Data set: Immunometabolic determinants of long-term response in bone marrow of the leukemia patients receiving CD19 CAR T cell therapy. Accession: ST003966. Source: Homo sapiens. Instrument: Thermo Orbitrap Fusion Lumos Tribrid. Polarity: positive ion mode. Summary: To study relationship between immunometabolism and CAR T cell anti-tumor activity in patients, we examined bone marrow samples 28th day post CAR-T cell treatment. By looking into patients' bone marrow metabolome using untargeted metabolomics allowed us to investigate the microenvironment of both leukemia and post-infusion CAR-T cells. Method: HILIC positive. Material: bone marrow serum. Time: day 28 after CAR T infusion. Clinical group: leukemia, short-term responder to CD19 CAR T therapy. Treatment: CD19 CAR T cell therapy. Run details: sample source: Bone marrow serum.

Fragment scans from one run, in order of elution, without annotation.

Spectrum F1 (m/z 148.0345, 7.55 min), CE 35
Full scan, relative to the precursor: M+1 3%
53.045 23, 62.982 32, 65.966 17, 127.096 19, 148.034 100

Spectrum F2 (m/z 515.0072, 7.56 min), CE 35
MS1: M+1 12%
104.992 95, 186.995 79, 268.998 100

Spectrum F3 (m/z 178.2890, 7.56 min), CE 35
45.955 57, 45.987 61, 58.065 76, 81.053 71, 91.054 100, 145.074 70

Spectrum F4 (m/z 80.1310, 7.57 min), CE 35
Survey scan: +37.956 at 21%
42.042 8, 44.046 35, 48.074 3, 50.925 2, 60.074 26, 61.092 7, 62.088 100, 77.038 3

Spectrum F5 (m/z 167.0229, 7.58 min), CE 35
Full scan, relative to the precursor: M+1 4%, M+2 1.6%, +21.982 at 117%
62.089 2, 62.981 100, 121.084 5, 126.136 3, 167.022 5

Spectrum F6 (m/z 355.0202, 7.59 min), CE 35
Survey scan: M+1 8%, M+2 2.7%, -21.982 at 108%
62.981 2, 189.005 100, 355.021 9

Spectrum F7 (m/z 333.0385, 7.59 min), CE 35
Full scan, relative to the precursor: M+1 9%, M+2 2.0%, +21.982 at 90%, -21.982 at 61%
62.981 10, 167.022 3, 189.004 100, 228.997 16, 333.038 3

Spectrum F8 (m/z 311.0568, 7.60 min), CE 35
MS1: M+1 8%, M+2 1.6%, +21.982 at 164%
62.981 8, 103.013 5, 104.992 11, 105.995 4, 147.003 5, 148.034 8, 167.022 2, 189.005 100

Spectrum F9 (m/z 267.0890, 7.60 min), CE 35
119.108 27, 129.928 23, 162.993 46, 180.020 66, 184.979 100, 185.190 23, 192.056 74, 248.188 23

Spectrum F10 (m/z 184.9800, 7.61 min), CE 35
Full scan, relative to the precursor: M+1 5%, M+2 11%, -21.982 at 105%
62.981 100, 68.009 17, 98.999 22, 136.110 19, 155.955 20, 184.979 27

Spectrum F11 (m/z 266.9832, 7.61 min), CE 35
82.063 11, 140.129 10, 162.993 45, 171.054 11, 180.020 47, 184.979 100, 191.049 16, 192.056 86, 223.099 13

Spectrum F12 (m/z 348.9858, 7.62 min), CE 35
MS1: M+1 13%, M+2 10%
85.878 3, 117.911 3, 144.133 2, 162.993 7, 180.020 9, 184.980 100, 185.983 4, 190.988 5, 192.057 19, 202.002 4, 223.099 3, 229.997 7, 240.089 3, 263.799 3, 266.983 10, 267.088 12

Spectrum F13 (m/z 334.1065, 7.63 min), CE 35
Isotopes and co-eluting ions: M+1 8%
104.992 5, 128.953 12, 169.985 3, 170.100 100

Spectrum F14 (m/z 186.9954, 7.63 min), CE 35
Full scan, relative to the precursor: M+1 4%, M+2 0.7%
104.992 100

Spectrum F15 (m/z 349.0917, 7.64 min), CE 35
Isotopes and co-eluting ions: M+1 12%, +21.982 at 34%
58.979 11, 62.053 15, 136.844 11, 144.000 11, 162.993 20, 180.019 39, 184.979 100, 185.983 16, 191.049 13, 192.056 48, 266.983 18, 267.088 30

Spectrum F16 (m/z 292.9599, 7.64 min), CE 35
62.981 3, 128.953 100, 170.100 3

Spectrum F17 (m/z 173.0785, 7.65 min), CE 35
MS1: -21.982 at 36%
47.968 22, 86.096 68, 144.040 25, 173.078 100

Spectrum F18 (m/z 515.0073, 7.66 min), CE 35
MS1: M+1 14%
104.992 100, 186.995 82, 268.998 96

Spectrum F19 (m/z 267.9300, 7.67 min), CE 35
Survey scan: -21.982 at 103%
70.021 76, 104.027 63, 104.992 100, 147.970 64, 163.084 73, 168.919 69, 177.012 69, 221.142 69, 236.144 64

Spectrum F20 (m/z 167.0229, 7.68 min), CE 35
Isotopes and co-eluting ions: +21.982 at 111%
52.036 20, 52.907 16, 62.088 26, 62.981 100, 83.962 16, 103.975 16, 104.057 27, 121.083 80, 126.136 71, 131.151 18

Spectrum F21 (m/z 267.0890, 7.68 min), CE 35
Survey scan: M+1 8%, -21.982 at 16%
49.925 52, 52.986 84, 55.017 60, 180.020 100, 180.960 62, 192.056 74, 208.147 69

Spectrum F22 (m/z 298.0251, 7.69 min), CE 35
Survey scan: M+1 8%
133.982 5, 134.018 100

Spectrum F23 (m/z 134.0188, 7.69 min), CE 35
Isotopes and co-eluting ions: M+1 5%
41.220 73, 42.798 70, 49.667 77, 51.353 75, 60.454 100, 68.149 76, 75.715 81, 79.065 78, 124.037 88

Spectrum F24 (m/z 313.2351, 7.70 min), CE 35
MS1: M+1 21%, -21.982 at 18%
53.052 9, 62.982 10, 66.912 9, 71.029 9, 81.948 8, 105.031 8, 148.034 11, 149.018 19, 178.829 9, 251.028 9, 295.086 10, 313.234 100

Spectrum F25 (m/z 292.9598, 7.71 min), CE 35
62.981 3, 128.953 100

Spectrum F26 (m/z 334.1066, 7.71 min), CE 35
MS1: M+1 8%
104.992 8, 128.953 18, 169.985 2, 170.100 100

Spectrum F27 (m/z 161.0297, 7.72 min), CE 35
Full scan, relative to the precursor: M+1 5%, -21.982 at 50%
50.998 13, 62.981 100, 86.986 13, 161.029 24

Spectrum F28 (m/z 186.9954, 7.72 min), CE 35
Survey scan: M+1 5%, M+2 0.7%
104.992 100

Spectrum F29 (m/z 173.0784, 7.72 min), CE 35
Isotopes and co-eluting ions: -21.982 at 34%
75.878 16, 86.096 43, 90.116 17, 114.133 18, 154.955 16, 166.971 16, 168.868 18, 173.078 100

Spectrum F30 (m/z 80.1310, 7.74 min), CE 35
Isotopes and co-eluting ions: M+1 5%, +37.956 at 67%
42.042 8, 44.046 31, 48.074 3, 58.070 4, 60.074 28, 61.092 7, 62.088 100

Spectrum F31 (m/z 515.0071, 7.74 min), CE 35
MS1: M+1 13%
104.992 100, 128.953 2, 186.995 81, 268.998 97

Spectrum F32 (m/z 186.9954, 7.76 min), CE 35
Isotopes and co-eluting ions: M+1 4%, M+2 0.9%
45.652 24, 45.881 27, 45.894 32, 50.726 36, 51.124 26, 51.579 25, 52.716 28, 55.099 23, 63.631 27, 64.689 24, 97.951 26, 98.055 28, 101.678 23, 103.264 26, 178.291 100

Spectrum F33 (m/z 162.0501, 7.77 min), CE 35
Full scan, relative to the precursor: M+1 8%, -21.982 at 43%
43.018 87, 45.944 48, 52.951 49, 60.044 85, 85.028 62, 97.028 100, 101.905 66

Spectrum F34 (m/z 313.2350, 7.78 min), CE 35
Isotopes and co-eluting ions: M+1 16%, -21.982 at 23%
49.993 8, 60.998 11, 74.916 9, 93.037 9, 149.018 12, 155.113 10, 215.772 10, 313.235 100

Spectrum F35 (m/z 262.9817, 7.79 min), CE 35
46.042 19, 62.982 22, 104.992 100, 165.145 19

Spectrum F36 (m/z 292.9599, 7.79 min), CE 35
62.981 3, 128.953 100

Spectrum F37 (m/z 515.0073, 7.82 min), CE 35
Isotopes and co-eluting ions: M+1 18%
104.992 100, 128.953 4, 186.995 78, 268.998 99

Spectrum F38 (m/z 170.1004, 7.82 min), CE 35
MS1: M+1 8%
42.034 25, 62.981 38, 68.049 72, 70.065 68, 111.091 100, 128.953 44, 170.100 38

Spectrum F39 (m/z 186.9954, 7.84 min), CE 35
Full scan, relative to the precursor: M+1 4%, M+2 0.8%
104.992 100

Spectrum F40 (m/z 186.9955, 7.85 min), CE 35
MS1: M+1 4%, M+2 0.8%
45.994 30, 62.027 34, 86.883 31, 103.013 40, 104.992 72, 105.995 100
